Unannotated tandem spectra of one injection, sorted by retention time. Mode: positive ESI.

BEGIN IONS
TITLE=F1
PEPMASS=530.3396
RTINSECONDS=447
180.9516 5
191.1426 7
199.1055 11
208.1108 10
210.1107 5
283.2569 10
285.1623 6
286.1656 5
346.2098 6
360.2194 100
360.7219 42
361.7221 7
362.7311 5
366.2728 6
369.2321 26
378.2325 5
416.2151 7
487.1170 6
END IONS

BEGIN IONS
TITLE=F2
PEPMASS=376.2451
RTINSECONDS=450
166.0756 15
204.0997 44
243.0832 7
249.0091 10
249.0629 9
264.1236 41
265.1184 8
316.2219 60
323.2527 17
333.1939 9
356.0828 8
357.2390 11
376.2411 100
END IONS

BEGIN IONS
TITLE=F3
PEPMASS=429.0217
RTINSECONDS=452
167.9931 11
234.0428 7
262.0359 100
263.0367 12
264.0300 5
END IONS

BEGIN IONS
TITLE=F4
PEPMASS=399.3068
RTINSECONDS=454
181.1220 6
188.1123 4
218.1559 6
227.0872 6
256.0389 7
281.1720 5
289.2480 5
300.1612 8
315.2148 5
317.0425 6
330.2354 4
351.1635 6
359.1846 4
372.8554 8
384.1364 4
387.1823 5
397.1969 5
399.3091 100
END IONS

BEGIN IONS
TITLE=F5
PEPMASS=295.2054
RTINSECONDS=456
167.9931 100
168.0903 9
168.8693 15
168.9935 9
195.0752 9
202.8924 13
207.0093 7
222.0878 10
222.1445 12
239.1463 13
240.1409 9
250.1783 9
END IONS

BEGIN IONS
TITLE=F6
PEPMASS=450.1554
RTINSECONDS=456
183.0826 8
187.1481 11
199.1080 6
209.1000 7
213.1267 7
225.1271 15
228.1095 6
260.0200 53
269.1526 12
283.1698 8
316.0787 89
317.0902 23
318.0826 17
356.1171 6
394.0931 100
395.0997 26
396.1060 9
450.1523 66
END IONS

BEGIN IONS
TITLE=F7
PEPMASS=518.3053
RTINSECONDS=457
188.1419 31
211.0807 8
216.1353 18
227.1273 10
228.1095 18
229.1036 7
287.1420 8
310.1809 32
311.1843 15
330.1255 7
332.1678 13
335.1537 8
359.1978 9
391.2042 10
414.2413 100
415.2495 28
416.2553 9
498.4974 9
END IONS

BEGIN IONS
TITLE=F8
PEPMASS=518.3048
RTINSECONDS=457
188.1428 51
189.1554 9
216.1344 13
228.1019 13
287.1427 35
289.1461 9
301.1667 10
307.1466 9
310.1817 59
311.1738 10
312.1825 9
336.1928 20
337.1683 11
359.1873 10
391.2023 19
414.2429 100
415.2442 21
416.2488 11
END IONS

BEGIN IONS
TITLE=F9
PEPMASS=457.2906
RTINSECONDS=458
202.1677 11
203.1863 12
205.1780 8
208.1438 7
213.0481 9
216.1328 7
221.0938 10
227.1291 9
229.1933 8
241.1202 10
243.0981 8
314.2492 11
394.2874 10
395.2130 8
398.3040 9
420.2221 9
422.1689 9
457.2918 100
END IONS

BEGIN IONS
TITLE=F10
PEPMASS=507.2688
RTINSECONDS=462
185.1316 3
218.0208 3
249.1084 14
258.9951 4
260.0071 3
302.2492 3
337.2178 3
359.1784 4
391.9938 4
393.2053 3
417.3510 3
425.9838 19
426.9912 4
447.3327 4
478.2298 2
491.4978 3
505.3497 3
507.2690 100
END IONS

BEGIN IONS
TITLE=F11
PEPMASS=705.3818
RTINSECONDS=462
195.0956 4
195.1603 4
217.1073 3
297.0347 3
299.2532 3
306.7759 6
309.2822 4
310.1799 4
343.2281 4
395.2346 4
519.2651 5
551.4996 8
557.2081 4
580.1144 3
639.4012 4
669.3895 4
688.3618 4
705.3790 100
END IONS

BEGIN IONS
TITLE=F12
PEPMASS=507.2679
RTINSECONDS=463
175.1375 5
190.0503 3
194.8432 3
216.1375 3
241.1654 3
249.1139 30
250.1203 14
252.1163 3
273.2141 4
278.0858 4
339.1273 3
359.1842 4
365.0688 4
397.0336 3
425.9808 5
448.3116 3
465.1677 5
507.2715 100
END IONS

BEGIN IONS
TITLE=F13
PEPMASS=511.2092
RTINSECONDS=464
251.1221 4
279.1851 5
280.0698 6
309.2298 5
314.1190 4
359.1697 6
391.1537 18
416.8103 4
422.3038 4
432.4585 5
437.1277 6
448.2903 5
471.1348 5
487.3289 4
505.3275 6
508.2734 7
509.3794 4
511.2077 100
END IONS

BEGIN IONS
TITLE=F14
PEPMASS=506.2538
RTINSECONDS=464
189.0900 43
193.0963 71
216.1398 68
223.1457 46
224.0695 49
249.1077 100
259.0988 53
261.1868 76
268.9922 83
315.1624 82
322.1756 71
331.1633 65
354.2377 55
360.1742 44
425.9809 44
440.8726 43
443.1696 69
466.3326 71
END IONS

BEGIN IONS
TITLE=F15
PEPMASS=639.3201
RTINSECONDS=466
254.1394 21
271.1442 21
306.1619 22
307.1984 23
313.1164 24
331.1260 39
332.1286 23
339.2299 32
369.1851 100
370.1824 48
394.0819 24
433.1451 60
555.2584 51
583.2600 51
611.3207 67
612.3297 46
637.3895 34
639.3172 37
END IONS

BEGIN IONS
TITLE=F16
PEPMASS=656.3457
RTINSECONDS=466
179.0652 28
181.0268 26
313.1314 28
321.0284 15
369.1840 67
370.1906 17
377.0883 18
433.1501 67
434.1444 15
537.6154 16
583.2576 42
611.3301 60
612.3190 43
613.3277 27
639.3196 100
640.3258 65
640.8472 14
653.4268 34
END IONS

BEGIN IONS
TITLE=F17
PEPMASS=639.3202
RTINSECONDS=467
181.0257 23
197.0836 10
215.0799 13
220.9107 11
235.1244 12
243.1438 13
335.1432 11
369.1845 100
370.1843 15
377.0930 12
411.1870 12
433.1610 19
583.2555 24
600.4362 10
611.3235 52
612.3307 17
637.3909 12
639.3279 39
END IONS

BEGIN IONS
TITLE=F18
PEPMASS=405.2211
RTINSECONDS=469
222.1104 6
231.1277 4
249.1280 100
250.1313 13
327.1728 95
328.1751 19
329.1834 4
335.2034 4
359.2011 5
END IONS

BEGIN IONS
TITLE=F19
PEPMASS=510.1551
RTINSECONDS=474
179.1102 19
187.1183 17
190.0875 17
205.1029 45
213.0379 19
225.0735 16
231.0576 100
232.0639 18
259.0497 31
282.0404 17
284.0608 19
297.0270 16
302.9955 16
307.2560 20
338.3557 19
366.8134 20
409.3093 18
428.3705 17
END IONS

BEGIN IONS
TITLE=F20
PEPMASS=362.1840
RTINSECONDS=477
166.9998 18
207.0762 18
226.1270 16
248.1086 22
257.1194 58
258.1279 16
267.0877 42
283.2636 16
285.1017 100
286.1123 16
298.1560 56
303.1151 75
312.1408 33
321.1382 17
331.0712 38
340.3221 20
360.3600 37
362.1855 64
END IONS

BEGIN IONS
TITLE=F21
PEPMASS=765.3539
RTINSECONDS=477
707.3969 100
708.4047 40
709.3994 13
END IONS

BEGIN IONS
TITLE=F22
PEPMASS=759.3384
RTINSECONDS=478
237.1899 6
255.1257 5
283.2624 5
299.1825 7
303.0968 5
311.2946 14
401.1503 7
501.3193 5
566.2997 6
618.4527 5
648.2479 5
700.4327 5
707.4206 7
723.3682 9
724.3583 12
728.3224 6
728.4024 6
759.3423 100
END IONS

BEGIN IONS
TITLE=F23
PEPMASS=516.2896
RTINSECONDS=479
329.1512 7
330.1469 5
434.2111 100
435.2126 34
516.2955 31
END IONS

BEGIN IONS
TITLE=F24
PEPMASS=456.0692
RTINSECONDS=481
179.9938 30
181.0016 9
182.0097 10
191.9937 16
207.0045 81
208.0068 10
208.9996 10
228.0860 4
255.0951 33
256.1008 9
257.1124 7
272.0576 33
273.0652 7
289.0825 100
290.0857 19
291.0783 10
312.9903 8
END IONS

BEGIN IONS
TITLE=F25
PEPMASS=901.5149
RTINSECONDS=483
173.0798 13
211.1340 32
217.1089 15
229.1444 27
230.1457 9
255.1632 25
256.1614 11
329.2379 12
383.2116 13
401.2163 100
402.2143 12
439.2691 15
445.2448 18
457.2761 10
573.2920 14
629.3525 19
673.3745 19
901.5131 28
END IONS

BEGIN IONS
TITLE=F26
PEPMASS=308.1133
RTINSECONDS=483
167.9941 64
168.0259 7
168.9961 5
169.9903 24
170.9893 6
190.0260 4
200.1495 7
202.0723 5
204.1830 4
230.0951 7
230.1110 7
250.2211 6
260.2507 7
270.2677 4
284.1147 6
290.1130 8
291.1146 4
308.1139 100
END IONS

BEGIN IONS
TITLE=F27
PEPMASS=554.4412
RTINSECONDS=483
283.2633 24
284.2664 7
340.3210 100
341.3203 12
366.3383 5
END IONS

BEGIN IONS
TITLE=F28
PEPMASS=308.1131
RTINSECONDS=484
167.9932 60
169.0006 10
190.1647 8
191.1810 13
194.1497 16
204.1780 14
208.2048 10
228.0820 11
228.1812 11
230.1000 8
246.1926 11
250.1893 8
252.0830 10
258.8581 12
259.2388 21
269.0970 19
290.1014 8
308.1135 100
END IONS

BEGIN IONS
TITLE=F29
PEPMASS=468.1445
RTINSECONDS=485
223.1115 10
260.0198 6
261.0246 4
287.1423 17
311.2919 26
312.0505 8
312.2973 7
328.3213 7
364.0828 100
365.0866 30
366.0779 7
368.3510 51
369.3545 14
390.0971 7
468.1445 85
END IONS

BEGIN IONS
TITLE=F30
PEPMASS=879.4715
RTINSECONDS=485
175.1108 2
213.1456 1
245.1429 2
311.2607 2
340.1814 2
349.2159 1
390.2008 2
402.2250 1
451.2575 6
452.2674 2
551.5064 2
564.3062 2
565.3041 1
597.4795 2
666.4648 2
823.4874 1
875.5613 2
879.4693 100
END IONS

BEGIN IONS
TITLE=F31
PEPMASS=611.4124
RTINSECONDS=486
191.0688 1
261.1232 1
283.2632 5
284.2876 1
293.1681 1
302.1324 1
305.2555 1
308.2629 1
310.2769 2
311.2932 3
353.2585 1
365.3986 1
444.3034 1
445.2282 2
513.4004 2
609.3293 2
609.3602 2
611.4114 100
END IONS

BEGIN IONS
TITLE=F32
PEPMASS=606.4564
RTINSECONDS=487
179.0000 5
194.0759 6
238.1029 6
267.0981 7
283.1802 6
283.2612 5
299.1964 6
300.1907 5
307.2628 100
308.2636 29
311.2970 17
326.2323 5
351.2884 10
495.2875 7
499.3414 5
536.4128 6
586.3588 5
596.3484 7
END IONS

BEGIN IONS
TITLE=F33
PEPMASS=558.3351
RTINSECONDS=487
239.1416 100
240.1482 42
240.2321 6
265.1578 5
267.1442 5
275.1371 5
283.2621 9
284.2694 6
307.2655 11
340.3170 7
341.3300 19
343.2063 62
344.2084 17
473.2398 5
511.2091 5
523.2340 7
523.3283 6
524.2430 5
END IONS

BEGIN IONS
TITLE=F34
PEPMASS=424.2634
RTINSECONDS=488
181.9761 6
223.1099 20
224.1205 4
225.1265 12
251.1438 100
252.1475 12
300.9193 4
301.1550 17
302.1631 4
329.1902 21
330.1870 5
391.2185 4
397.2304 5
END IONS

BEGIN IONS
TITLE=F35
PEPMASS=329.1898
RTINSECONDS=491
180.0892 15
191.0980 9
198.0930 15
218.1163 11
223.1136 10
231.2071 10
236.1265 8
244.1501 9
251.1432 100
252.1449 63
253.1475 9
270.2770 12
271.2812 10
311.2957 12
317.1862 6
END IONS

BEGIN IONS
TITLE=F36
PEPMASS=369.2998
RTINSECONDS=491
198.2195 7
219.1719 10
224.1624 9
243.0791 7
258.1682 14
273.0226 8
283.2566 37
284.2666 6
285.2713 8
308.3008 9
308.8691 6
309.2986 6
316.2047 10
332.1476 9
340.3133 14
350.1358 10
367.2148 7
369.2977 100
END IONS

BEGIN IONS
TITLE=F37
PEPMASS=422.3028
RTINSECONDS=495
171.1400 7
207.1111 3
223.1113 9
224.1212 3
226.1465 3
251.1424 16
252.1397 3
253.1421 3
266.1476 3
275.1297 4
301.1601 4
312.1593 2
329.1834 3
397.2234 6
404.2882 35
405.2942 11
407.3101 3
422.3021 100
END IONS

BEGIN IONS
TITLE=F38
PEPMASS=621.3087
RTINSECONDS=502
239.0541 1
271.1462 1
295.1084 1
433.1542 12
434.1643 2
435.1660 1
565.2495 15
566.2531 5
567.2531 1
621.3095 100
END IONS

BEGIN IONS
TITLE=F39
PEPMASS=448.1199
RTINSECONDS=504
199.9657 35
261.9215 7
279.9324 100
280.9329 6
281.9316 12
END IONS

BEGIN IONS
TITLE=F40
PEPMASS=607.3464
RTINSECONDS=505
215.1370 3
243.1048 3
251.1812 3
283.2653 15
284.2670 6
293.0615 3
317.1670 3
379.1710 4
435.2011 4
435.2576 3
447.2894 5
477.3385 3
505.3412 4
524.2353 3
544.3745 4
548.3786 4
604.4003 9
607.3456 100
END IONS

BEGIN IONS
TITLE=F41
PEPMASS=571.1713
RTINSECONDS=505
218.9675 4
235.1414 4
262.1416 7
299.1671 4
311.2944 9
313.2033 4
331.2199 4
339.0485 4
368.3531 10
370.3511 6
377.0437 7
399.0257 28
400.0325 6
404.1874 25
405.1918 9
569.3297 4
569.5330 15
571.1731 100
END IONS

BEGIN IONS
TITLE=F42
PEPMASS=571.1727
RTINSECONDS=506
244.0098 5
245.0107 4
295.1945 4
313.2029 6
317.2509 8
331.2138 16
331.3014 4
332.2227 4
333.2251 4
369.3569 4
377.0460 13
399.0270 20
400.0268 9
404.1873 19
405.1852 7
406.1898 4
569.5311 35
571.1733 100
END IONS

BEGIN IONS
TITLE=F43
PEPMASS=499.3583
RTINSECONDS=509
191.1036 3
213.0366 2
219.1182 3
225.1228 3
247.2091 4
249.0621 2
275.1073 2
286.8252 2
326.1718 2
331.2153 2
335.2189 16
336.2207 3
336.3164 2
338.2918 2
343.2051 3
387.2242 2
497.4858 2
499.3603 100
END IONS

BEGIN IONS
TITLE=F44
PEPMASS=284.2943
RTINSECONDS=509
185.1511 8
200.2040 8
212.0902 7
225.1697 6
241.2682 7
282.2294 15
284.2918 100
END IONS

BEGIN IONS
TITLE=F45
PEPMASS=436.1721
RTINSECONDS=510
179.0841 5
223.1124 22
229.0576 6
254.0643 18
280.0826 8
283.2606 5
301.1584 18
310.3156 6
332.1110 71
333.1112 12
340.7972 4
358.1262 100
359.1282 18
436.1723 59
END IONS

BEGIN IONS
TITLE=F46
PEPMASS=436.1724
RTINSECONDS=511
207.1155 10
208.0900 6
223.1113 14
224.1180 9
228.0477 8
231.2150 7
254.0657 16
301.1617 27
308.2859 6
332.1096 100
333.1117 25
339.1435 6
358.1275 73
359.1212 11
359.1591 6
360.1218 6
392.2428 5
436.1754 52
END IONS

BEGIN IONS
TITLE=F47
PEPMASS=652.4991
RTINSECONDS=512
309.2791 100
310.2828 21
581.2430 10
END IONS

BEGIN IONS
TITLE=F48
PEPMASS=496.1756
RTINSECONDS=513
167.9922 35
179.0843 15
181.1034 27
190.0760 12
193.1026 50
204.0969 16
205.1004 13
207.1158 52
208.1164 18
219.1155 42
233.1302 28
284.0575 100
286.0495 11
331.9471 11
343.2054 18
411.3229 14
476.2321 9
478.1591 21
END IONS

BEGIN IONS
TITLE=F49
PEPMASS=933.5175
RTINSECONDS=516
332.1962 5
345.7739 4
346.1218 4
404.2368 4
421.2672 4
423.2306 4
458.2742 5
506.2133 4
551.4927 4
556.2413 4
585.4077 6
591.3549 4
607.4254 6
737.4539 4
769.4249 4
926.6140 4
931.6060 9
933.5174 100
END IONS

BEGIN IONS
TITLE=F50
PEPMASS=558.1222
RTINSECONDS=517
182.0099 25
195.0840 10
197.9502 20
200.0623 9
203.0714 10
213.1232 11
231.1392 10
243.1231 10
255.0494 25
255.0823 16
291.2847 9
300.0608 12
331.1110 23
401.1829 10
409.1565 11
454.0614 54
480.0675 11
558.1198 100
END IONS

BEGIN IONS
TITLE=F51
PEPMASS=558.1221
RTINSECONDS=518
182.0052 41
193.1005 67
224.0805 26
232.1030 27
257.0034 34
271.1547 26
285.1284 36
300.1467 36
375.2112 26
395.1448 36
441.2637 26
454.0597 100
455.0707 42
457.1701 35
473.2765 28
486.1029 26
556.2932 27
558.1160 59
END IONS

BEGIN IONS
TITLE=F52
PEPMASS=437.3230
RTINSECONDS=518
191.1404 15
201.1322 4
205.0201 6
246.9910 4
275.2378 5
293.2281 6
337.2896 5
339.2271 4
356.3293 6
365.2938 5
377.3230 5
383.2318 7
392.2773 4
396.2589 5
417.3333 5
432.2241 4
434.3838 5
437.3212 100
END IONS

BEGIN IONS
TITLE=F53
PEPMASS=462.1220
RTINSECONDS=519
177.0905 13
179.0522 70
180.0620 12
180.9974 10
189.0844 10
190.1264 29
191.1070 18
197.9524 14
207.0506 100
232.1276 23
239.0729 17
250.1468 16
309.2763 10
352.2102 23
374.0284 10
406.0653 70
407.0670 20
462.1210 95
END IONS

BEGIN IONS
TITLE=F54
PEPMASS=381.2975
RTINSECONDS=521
169.1040 57
197.0773 48
223.2414 71
246.1002 52
290.1665 31
302.2550 100
336.3197 73
338.3376 69
345.2264 51
END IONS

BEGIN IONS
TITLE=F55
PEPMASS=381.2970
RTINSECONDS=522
168.0035 100
169.0617 49
199.0657 55
223.1113 50
234.1628 87
257.2266 91
279.2748 91
302.2482 51
320.1543 59
327.2113 42
336.2834 39
341.1830 68
363.3167 58
365.3040 73
366.2010 51
END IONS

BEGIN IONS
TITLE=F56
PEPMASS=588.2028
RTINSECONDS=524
184.0766 20
241.1067 20
269.0271 26
297.1327 27
311.2894 23
321.1797 20
322.1560 19
325.1510 54
335.2193 28
402.0503 19
403.2072 100
404.2063 30
466.1253 52
467.1325 32
570.1990 55
571.2031 23
585.3303 21
585.4374 20
END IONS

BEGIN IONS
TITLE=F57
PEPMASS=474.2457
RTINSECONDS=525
173.1315 13
191.1421 74
192.1505 15
210.1044 6
285.1147 4
324.1429 5
403.2078 4
418.1812 100
419.1877 29
474.2460 54
END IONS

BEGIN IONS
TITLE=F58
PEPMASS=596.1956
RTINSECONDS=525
175.1120 3
191.1444 32
192.1463 5
297.2780 4
298.3114 7
323.1987 5
337.2109 4
383.2163 12
390.0262 3
406.0591 3
415.1890 4
446.0908 29
447.0938 13
448.0894 6
540.1331 19
541.1361 11
542.1398 4
596.1941 100
END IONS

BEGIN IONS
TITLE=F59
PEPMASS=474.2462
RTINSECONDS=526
173.1333 5
185.0835 5
191.1435 84
192.1508 15
192.1812 8
196.1179 5
225.1320 12
235.1131 5
251.1454 6
281.1941 6
309.2201 7
311.2367 5
325.1414 7
391.2861 6
418.1840 100
419.1866 28
472.4916 6
474.2485 40
END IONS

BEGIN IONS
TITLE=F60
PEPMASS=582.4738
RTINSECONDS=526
195.1012 4
207.1077 5
221.0920 4
223.1413 4
296.0260 4
311.2937 35
312.2945 8
313.2977 4
335.2703 5
368.3519 100
369.3541 22
394.3573 6
451.4384 4
541.3592 5
END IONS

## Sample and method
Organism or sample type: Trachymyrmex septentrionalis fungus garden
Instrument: maXis
Study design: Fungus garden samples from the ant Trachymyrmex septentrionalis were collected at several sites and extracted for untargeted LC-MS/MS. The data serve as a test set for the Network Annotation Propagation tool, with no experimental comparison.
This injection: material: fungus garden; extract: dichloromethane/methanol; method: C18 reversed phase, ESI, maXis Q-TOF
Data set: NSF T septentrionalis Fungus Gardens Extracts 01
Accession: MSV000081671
